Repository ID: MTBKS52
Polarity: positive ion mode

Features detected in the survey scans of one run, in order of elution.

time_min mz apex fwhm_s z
8.05 137.956 3.0e0 4 -
8.06 275.912 8.1e0 4 -
8.06 242.877 5.1e0 4 -
8.07 110.015 3.0e1 5 -
8.08 112.959 2.1e1 18 -
8.08 142.968 6.9e0 4 -
8.10 111.518 1.8e1 10 -
8.10 126.960 1.2e1 5 -
8.11 181.148 3.0e0 3 -
8.12 110.024 3.5e1 3 -
8.12 115.969 2.4e1 5 -
8.13 139.991 3.4e1 10 -
8.13 100.006 7.1e0 3 -
8.13 275.886 1.4e1 4 -
8.14 570.164 4.1e0 5 -
8.15 169.982 2.6e1 5 -
8.16 147.968 1.4e1 4 -
8.16 213.884 5.1e0 3 -
8.17 176.968 1.0e1 7 -
8.17 100.017 7.2e0 7 -
8.18 101.074 7.8e0 3 -
8.18 114.078 6.6e0 6 -
8.18 303.882 2.1e1 4 -
8.18 158.002 7.2e0 5 -
8.18 147.933 4.1e0 5 -
8.20 100.509 2.7e1 7 -
8.20 156.967 1.4e1 6 -
8.20 148.963 4.1e0 5 -
8.22 111.523 1.8e1 3 -
8.22 112.516 1.3e1 7 -
8.23 112.017 6.7e1 3 -
8.23 114.074 8.6e0 4 -
8.24 186.962 7.5e1 11 -
8.24 236.941 1.1e1 4 -
8.26 102.091 1.3e1 6 -
8.26 157.001 1.3e1 4 -
8.29 111.980 3.4e1 11 -
8.29 182.988 2.3e1 6 -
8.29 137.993 1.0e1 5 -
8.29 110.019 4.0e1 9 -
8.29 140.961 8.0e0 5 -
8.30 155.986 8.1e0 4 -
8.33 113.013 1.3e1 7 -
8.35 100.508 2.3e1 3 -
8.35 149.948 9.1e0 5 -
8.35 153.997 6.8e0 3 -
8.36 112.957 2.4e1 8 -
8.36 159.971 1.8e1 5 -
8.38 109.095 7.9e0 4 -
8.40 114.079 7.1e0 7 -
8.40 303.882 1.7e1 5 -
8.41 258.881 2.3e1 5 -
8.42 110.020 3.5e1 7 -
8.42 137.975 8.1e0 4 -
8.42 636.203 5.5e0 5 -
8.43 139.991 2.9e1 6 -
8.43 114.967 2.0e1 6 -
8.43 102.085 6.1e0 7 -
8.44 100.508 2.8e1 4 -
8.44 117.934 7.7e0 5 -
8.45 169.978 2.7e1 12 -
8.45 126.966 8.1e0 3 -
8.46 140.964 1.4e1 3 -
8.46 113.007 1.1e1 3 -
8.48 165.972 6.1e0 4 -
8.50 111.983 3.6e1 8 -
8.51 153.968 8.1e0 5 -
8.51 154.988 3.4e1 5 -
8.51 145.926 1.2e1 4 -
8.52 260.894 1.2e1 4 -
8.53 186.961 7.6e1 13 -
8.54 100.015 1.3e1 5 -
8.54 102.094 1.0e1 7 -
8.54 158.010 9.1e0 5 -
8.55 110.016 3.6e1 7 -
8.55 110.524 8.1e0 3 -
8.55 142.957 5.7e0 7 -
8.56 241.898 2.7e1 4 -
8.58 100.509 2.7e1 4 -
8.58 143.967 2.6e1 5 -
8.58 182.989 2.4e1 4 -
8.58 114.074 5.1e0 4 -
8.61 176.979 9.2e0 5 -
8.62 186.962 8.3e1 7 -
8.62 111.982 3.1e1 2 -
8.62 169.989 2.9e1 5 -
8.62 126.962 1.6e1 8 -
8.62 159.965 1.9e1 11 -
8.62 101.069 1.1e1 4 -
8.63 115.966 3.0e1 10 -
8.63 236.935 9.9e0 5 -
8.64 171.154 8.1e0 4 -
8.65 143.966 2.6e1 6 -
8.65 149.960 1.1e1 4 -
8.66 242.875 5.1e0 5 -
8.67 124.951 5.1e0 8 -
8.68 182.978 2.1e1 5 -
8.69 158.024 4.9e0 4 -
8.70 111.520 1.7e1 6 -
8.70 100.005 1.1e1 4 -
